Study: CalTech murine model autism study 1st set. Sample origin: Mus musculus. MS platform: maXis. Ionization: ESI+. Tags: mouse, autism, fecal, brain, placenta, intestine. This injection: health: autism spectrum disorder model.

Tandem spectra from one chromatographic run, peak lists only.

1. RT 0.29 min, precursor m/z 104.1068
104.070	11
104.107	100

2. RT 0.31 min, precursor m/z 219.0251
85.027	28
98.975	100
102.966	6
116.986	11
118.093	7
119.017	6
129.020	5
132.960	5
135.000	5
144.099	10
145.031	6
146.094	5
154.050	6
155.027	5
158.996	66
161.028	9
174.969	7
177.009	26
177.036	6
177.998	5
191.044	6
193.978	7
195.020	30
200.028	5
201.084	5
203.047	5
209.052	14
219.026	19

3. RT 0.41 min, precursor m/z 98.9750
98.976	100
99.108	6

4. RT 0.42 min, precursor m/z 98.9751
98.976	100

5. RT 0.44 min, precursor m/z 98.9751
88.931	4
98.975	100

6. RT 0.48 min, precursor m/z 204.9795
85.027	12
90.945	11
98.975	100
113.987	9
114.995	10
118.942	10
120.978	12
125.986	10
132.941	10
132.960	17
142.952	10
144.983	22
145.006	30
146.994	10
147.018	10
149.959	13
152.951	14
158.976	46
158.998	37
176.980	61
177.007	45
179.002	10
181.002	13
181.980	43
183.026	12
188.024	12
195.021	27
204.983	34

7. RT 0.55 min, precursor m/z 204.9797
84.960	6
98.975	33
116.986	15
127.041	6
128.988	8
132.958	22
142.954	13
144.961	8
150.967	18
157.993	6
158.973	53
158.999	36
162.006	6
162.994	32
163.020	20
163.967	6
164.025	6
164.966	6
175.977	7
176.983	100
178.992	8
181.004	7
189.782	6
193.998	10
194.985	6
195.019	8
201.008	8
204.978	36

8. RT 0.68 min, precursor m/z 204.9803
98.961	14
98.976	99
116.962	12
116.987	48
120.978	14
132.958	28
142.951	41
150.968	22
151.172	15
152.969	12
153.008	19
158.946	20
158.974	100
158.997	52
159.973	15
163.018	28
168.926	13
169.040	13
175.979	18
176.984	93
177.007	63
177.985	26
184.068	15
188.019	13
189.015	29
191.050	17
195.017	39
204.979	70

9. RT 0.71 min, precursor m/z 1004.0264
84.912	5
89.107	5
135.003	3
318.869	5
358.991	5
415.907	8
519.495	7
540.656	4
553.503	5
576.858	3
630.964	7
656.004	5
672.771	3
696.908	3
712.304	4
746.519	4
773.101	5
802.859	6
807.677	3
841.750	4
852.029	8
918.848	4
921.997	9
922.043	4
943.871	4
943.992	100
944.985	24
963.475	4

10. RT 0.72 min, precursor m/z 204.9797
90.947	11
98.974	64
114.997	7
116.991	13
123.966	8
128.983	12
132.960	8
140.001	27
145.020	6
147.985	8
155.975	8
158.973	100
158.997	35
159.047	8
160.950	6
162.011	7
163.023	14
163.075	10
176.988	32
177.004	43
178.008	8
181.026	11
187.063	8
187.116	10
194.033	6
194.990	7
195.019	47
204.981	21

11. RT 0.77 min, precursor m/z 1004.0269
82.945	9
443.427	9
451.944	6
496.938	10
528.804	8
540.052	8
562.728	5
642.875	7
655.281	8
684.897	5
692.927	6
705.740	10
726.322	11
744.695	6
846.198	6
847.617	11
853.925	10
859.470	7
913.761	9
921.986	10
943.988	100
944.947	7
945.117	6
946.021	6
946.565	6
986.701	6

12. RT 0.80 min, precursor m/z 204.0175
90.948	10
98.060	10
98.976	28
114.986	12
116.986	27
123.991	10
132.955	23
135.001	12
140.004	13
140.967	9
142.951	49
143.037	14
143.996	14
145.064	8
150.966	13
156.974	15
158.011	8
158.948	9
158.976	59
158.998	15
159.033	8
162.968	10
163.018	17
176.984	100
177.980	16
181.044	9
183.024	19
195.021	66

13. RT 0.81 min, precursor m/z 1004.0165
204.101	7
273.911	9
436.856	12
512.851	10
520.698	9
626.534	10
756.754	9
786.332	13
789.961	7
819.012	7
835.353	10
847.936	9
865.986	10
866.278	10
913.486	6
923.016	7
932.647	6
942.214	9
943.992	100
944.703	7
945.023	19
945.977	14
946.057	15
951.659	6

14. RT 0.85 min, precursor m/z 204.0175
84.960	20
98.975	71
102.968	20
114.951	15
117.978	9
130.957	12
132.958	15
140.002	15
142.957	22
143.995	9
146.016	11
147.085	12
156.982	10
157.993	11
158.187	11
158.973	73
158.994	23
159.983	13
162.988	13
164.989	12
176.985	100
179.221	10
181.028	11
183.032	11
185.996	15
187.133	14
192.057	12
195.017	54

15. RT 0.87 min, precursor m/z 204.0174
83.086	14
95.048	9
98.976	56
102.957	10
102.967	12
126.965	9
131.960	9
132.960	15
134.993	31
140.003	26
142.952	14
143.998	21
144.064	10
155.029	10
158.972	78
158.997	62
162.990	25
163.019	23
173.094	9
175.965	11
176.985	100
177.008	26
177.991	16
186.997	19
187.057	12
187.974	12
194.912	15
195.018	18

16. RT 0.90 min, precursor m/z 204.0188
98.975	100
116.985	40
121.098	7
132.958	42
140.002	7
142.955	8
143.995	11
144.978	27
146.983	7
156.978	17
157.972	7
158.011	25
158.976	62
158.992	52
162.962	8
162.985	15
163.019	12
176.985	82
177.017	43
178.987	9
180.043	8
181.002	17
181.024	11
183.036	16
185.048	7
189.064	10
194.996	8
199.007	9

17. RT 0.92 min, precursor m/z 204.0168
98.975	100
102.968	25
116.984	15
119.092	12
125.982	12
126.023	12
128.989	11
132.956	20
133.005	11
137.030	23
142.954	13
147.030	16
150.967	12
153.016	16
158.013	12
158.973	66
162.990	25
163.970	18
171.113	17
176.986	68
177.005	40
177.987	18
181.003	37
182.002	12
182.972	13
185.004	12
193.002	12
195.016	24

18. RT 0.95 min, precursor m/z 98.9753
97.971	3
97.993	4
98.975	100
99.038	3

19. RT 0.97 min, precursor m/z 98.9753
97.967	2
98.096	4
98.976	100

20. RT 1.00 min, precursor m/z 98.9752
98.974	100
99.404	2

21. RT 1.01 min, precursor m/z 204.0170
85.117	9
98.975	62
116.987	14
125.031	10
130.961	12
132.960	7
134.995	13
139.079	12
142.952	17
142.995	9
143.997	13
144.983	27
150.964	10
153.007	8
156.957	8
156.977	16
157.969	8
158.974	100
159.000	14
162.008	16
176.981	51
177.004	25
177.030	11
179.968	11
181.042	17
187.102	16
194.979	10
195.020	9

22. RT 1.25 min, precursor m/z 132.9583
85.092	24
86.097	25
90.951	10
90.977	14
100.109	8
113.964	5
114.946	13
132.957	100

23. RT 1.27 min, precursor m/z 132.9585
86.096	28
108.915	4
108.956	9
112.990	7
114.061	7
114.946	7
118.945	7
128.022	10
132.959	100

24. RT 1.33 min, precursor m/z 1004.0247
350.208	11
454.325	12
498.992	8
511.318	7
558.655	10
608.627	11
610.631	6
613.618	7
700.780	7
755.290	13
766.769	6
780.789	9
819.213	10
850.703	11
859.716	7
900.527	6
917.311	9
921.527	10
922.010	11
923.836	6
943.986	100
944.105	6
944.986	31
945.981	9
946.030	5
947.991	7
949.773	6
950.573	7

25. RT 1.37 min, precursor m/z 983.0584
185.952	6
249.926	4
299.930	5
565.913	5
565.960	11
591.677	5
594.867	4
614.610	5
627.997	5
657.965	4
677.995	8
687.831	8
702.750	6
731.913	7
733.759	5
819.397	10
820.882	4
848.957	5
913.240	4
921.010	6
922.012	100
922.132	6
922.759	4
923.009	33
923.993	8
925.050	7
943.937	5
944.978	4

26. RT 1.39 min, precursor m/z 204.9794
93.069	10
98.976	38
102.966	16
115.056	8
116.963	8
116.985	10
121.969	14
128.986	10
132.960	40
142.951	9
144.958	7
144.981	12
145.010	18
158.975	100
158.996	58
159.022	17
159.977	9
163.001	14
168.052	11
176.982	73
177.007	65
177.987	9
178.032	11
181.006	10
185.979	9
186.007	9
195.015	24
200.009	9

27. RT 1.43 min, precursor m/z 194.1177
98.975	10
116.987	11
128.980	11
131.001	12
132.957	77
133.930	12
133.957	22
134.968	9
135.044	22
142.958	14
146.978	12
148.986	10
150.971	13
153.976	21
156.960	17
158.978	10
159.001	15
164.978	12
165.033	10
166.977	11
167.946	7
173.981	10
174.968	56
175.023	8
177.008	21
180.912	7
191.974	20
194.119	100

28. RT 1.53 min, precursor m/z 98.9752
98.975	100
99.129	2

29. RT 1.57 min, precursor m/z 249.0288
98.974	30
128.987	23
147.075	6
160.971	12
161.029	5
169.076	9
176.984	11
177.020	10
178.919	9
178.982	8
185.931	7
189.005	42
189.950	10
191.021	8
197.008	10
204.982	9
207.020	100
218.930	9
222.171	6
222.992	8
225.031	29
243.957	11

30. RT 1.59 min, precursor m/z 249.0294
98.975	56
102.967	8
138.987	14
139.081	8
142.103	18
159.976	6
165.011	7
178.016	10
178.921	7
188.983	25
189.009	100
189.083	5
190.009	19
203.020	11
206.974	10
207.021	42
208.022	30
208.955	7
208.974	6
225.006	7
225.029	30
229.952	11
233.099	11

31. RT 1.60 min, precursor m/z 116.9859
90.947	5
98.976	100
104.016	5
106.993	7
116.987	8

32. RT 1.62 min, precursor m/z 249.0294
98.974	30
116.989	4
126.953	10
128.987	15
136.058	8
136.953	8
141.008	13
143.005	7
150.070	9
158.047	7
161.057	7
165.007	9
183.016	10
189.005	100
190.005	8
191.003	8
204.937	8
205.987	7
207.017	83
216.931	9
218.093	8
224.980	7
225.027	11
226.991	6
231.039	8
232.150	7

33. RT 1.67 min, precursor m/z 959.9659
278.887	9
346.995	16
362.345	13
429.045	9
542.801	7
560.691	9
564.883	9
575.350	10
698.740	6
720.770	8
748.352	18
749.260	13
754.743	10
768.744	5
780.962	10
804.659	6
805.899	8
809.328	11
822.927	6
853.860	14
865.421	8
866.018	9
922.012	8
922.982	9
923.199	9
955.951	5
957.971	16
959.962	100

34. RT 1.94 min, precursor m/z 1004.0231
84.075	7
86.097	11
286.098	8
361.073	11
447.944	5
465.926	7
481.437	8
506.941	9
565.674	6
625.729	11
686.690	5
726.617	11
752.258	9
758.825	19
764.753	6
828.817	8
843.415	7
852.670	11
857.750	6
897.937	7
929.369	7
943.803	6
943.988	100
944.999	15
945.067	10
946.415	5
947.429	5
952.366	5

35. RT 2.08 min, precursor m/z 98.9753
98.071	4
98.976	100

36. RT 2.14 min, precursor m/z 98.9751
78.196	3
90.946	3
98.975	100

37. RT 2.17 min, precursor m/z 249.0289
87.042	10
98.975	19
100.984	8
116.986	8
120.975	7
126.978	8
131.971	13
136.061	9
137.001	10
143.002	8
143.995	9
147.003	11
153.008	9
161.023	9
174.965	9
178.027	10
181.004	12
189.006	100
198.994	12
202.971	10
202.999	9
204.983	7
206.969	9
207.015	67
210.985	8
220.030	7
226.981	9
243.006	11

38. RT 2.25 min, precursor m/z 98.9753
98.976	100

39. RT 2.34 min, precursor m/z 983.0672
149.015	9
160.021	10
227.001	3
389.025	6
391.354	13
411.950	8
474.519	7
474.874	5
544.950	5
565.953	5
657.985	4
677.969	9
764.604	3
787.747	8
789.979	8
790.869	7
790.980	5
791.751	7
830.960	6
831.370	4
913.839	3
920.934	3
921.918	13
922.016	100
923.006	34
923.445	3
924.540	3

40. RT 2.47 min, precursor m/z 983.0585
140.072	10
158.957	9
210.966	6
246.927	6
249.928	8
321.927	14
338.932	5
346.887	7
360.937	4
433.939	4
446.417	7
453.945	6
488.772	6
510.712	7
605.229	7
657.952	4
677.975	10
775.844	5
782.638	4
784.710	6
789.987	6
840.352	11
842.738	7
915.865	4
921.926	8
922.015	100
922.776	5
923.034	28

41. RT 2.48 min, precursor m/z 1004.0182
135.003	8
327.181	14
430.022	17
448.860	10
457.944	10
497.080	10
648.640	11
724.402	9
776.864	7
779.021	15
779.505	11
791.482	8
877.855	7
883.383	13
923.018	6
925.786	10
943.795	17
943.868	13
943.994	100
944.991	42
945.462	10
946.002	9
947.025	11
947.094	6

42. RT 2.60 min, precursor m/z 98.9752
98.092	4
98.975	100

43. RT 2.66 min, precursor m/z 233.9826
98.974	14
113.961	10
116.923	10
118.994	11
128.937	18
132.957	40
142.961	9
145.037	18
148.967	10
150.971	11
159.009	10
172.961	12
173.963	11
174.968	58
175.018	16
179.088	15
189.003	16
191.034	11
191.069	15
191.971	49
192.977	100
193.025	12
206.029	12
207.020	28
210.951	10
210.973	15
217.946	11
219.910	14

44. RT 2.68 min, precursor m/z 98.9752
98.976	100

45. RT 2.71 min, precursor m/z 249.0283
98.971	6
115.964	5
131.001	7
142.015	8
145.981	7
146.978	5
146.999	7
158.978	6
159.010	6
162.960	3
162.997	4
165.006	5
166.963	9
174.989	5
178.985	9
187.122	7
189.004	22
189.999	5
191.026	5
195.017	6
202.929	8
206.983	6
207.019	100
212.021	4
221.012	11
225.031	11
232.085	9

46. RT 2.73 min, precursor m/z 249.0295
98.980	12
100.991	14
116.986	40
128.986	12
135.965	11
141.008	11
142.999	39
143.954	13
155.100	11
161.012	13
162.990	17
177.016	17
180.898	11
189.012	71
194.943	12
199.128	11
207.020	100
208.939	12
209.007	14
220.991	15
222.967	15
224.992	11
225.031	15
230.001	10
231.118	12
233.016	17
234.063	11
243.001	11

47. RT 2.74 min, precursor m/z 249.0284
97.100	10
98.972	27
131.002	16
143.002	22
146.996	14
157.988	11
158.012	13
161.011	18
173.982	10
189.004	79
191.020	8
202.971	14
207.019	100
207.059	11
213.038	13
225.031	13
233.199	12

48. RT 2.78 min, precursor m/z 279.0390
98.974	15
101.003	13
101.969	7
132.960	8
143.002	10
154.039	9
155.976	7
158.997	14
159.998	6
161.031	8
162.080	11
163.111	8
165.124	8
177.008	100
189.003	23
190.990	9
193.004	6
195.020	66
196.029	12
206.982	7
207.017	23
216.997	9
219.000	7
219.206	6
237.031	31
239.041	9
242.910	8
255.038	8

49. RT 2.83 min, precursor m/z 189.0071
98.976	100
100.989	7
102.967	8
110.974	10
116.055	10
116.985	32
125.962	10
127.074	10
128.991	14
130.997	10
135.003	10
137.003	11
140.004	13
140.958	5
142.955	9
142.999	38
147.000	19
148.970	10
153.004	10
155.104	12
159.049	13
159.968	11
161.010	12
171.965	9
189.008	76

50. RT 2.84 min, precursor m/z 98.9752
96.016	5
98.976	100

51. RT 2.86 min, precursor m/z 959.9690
318.298	11
346.960	12
362.279	13
371.927	8
393.007	21
396.325	7
425.921	5
473.950	14
496.873	8
497.981	8
543.980	11
555.633	10
578.786	10
610.698	11
612.135	7
631.821	9
653.005	11
686.733	8
774.311	9
787.597	9
806.658	6
811.850	12
911.399	10
920.533	10
922.028	14
927.772	10
957.984	6
959.962	100
